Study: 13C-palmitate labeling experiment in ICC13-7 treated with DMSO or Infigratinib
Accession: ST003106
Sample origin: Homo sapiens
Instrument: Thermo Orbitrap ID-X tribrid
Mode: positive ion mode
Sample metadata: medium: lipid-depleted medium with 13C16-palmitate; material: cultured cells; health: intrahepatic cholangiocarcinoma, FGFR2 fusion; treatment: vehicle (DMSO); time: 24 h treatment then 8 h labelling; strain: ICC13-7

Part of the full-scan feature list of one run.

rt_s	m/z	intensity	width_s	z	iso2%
821	406.039	7.4e4	23	1	-
821	406.104	6.8e4	23	1	5
821	400.148	5.2e4	18	1	19
821	403.095	4.4e4	18	-	-
821	433.056	3.9e4	23	-	-
821	431.065	2.7e4	18	-	-
821	413.054	2.0e4	14	-	-
821	415.045	1.7e4	23	1	-
821	427.099	1.3e4	18	-	-
821	430.068	8.8e3	28	-	-
821	400.084	8.1e3	24	-	-
821	409.088	7.3e3	33	-	-
821	413.028	6.2e3	18	-	-
821	427.050	5.9e3	14	-	-
821	416.118	5.7e3	14	-	-
821	415.976	5.2e3	53	-	-
821	426.143	2.8e3	61	-	-
821	286.022	1.1e3	33	-	-
826	401.061	3.9e4	18	-	-
826	439.073	2.6e4	33	-	-
826	420.120	2.1e4	23	1	-
826	405.022	1.9e4	18	-	-
826	437.065	1.5e4	24	-	-
826	417.098	1.5e4	18	-	-
826	434.142	1.2e4	18	-	-
826	421.150	1.2e4	18	-	-
826	427.044	1.1e4	24	-	-
826	414.025	1.1e4	24	-	-
826	425.184	5.7e3	57	-	-
826	411.042	5.5e3	18	-	-
826	433.065	5.3e3	18	-	-
826	429.091	4.2e3	24	-	-
826	422.004	4.2e3	18	-	-
826	212.043	3.8e3	18	1	-
826	400.154	3.7e3	33	-	-
826	400.078	3.1e3	28	-	-
826	431.248	2.3e3	57	-	-
830	430.053	4.3e4	19	-	-
830	402.084	3.6e4	24	-	-
830	424.115	3.2e4	19	-	-
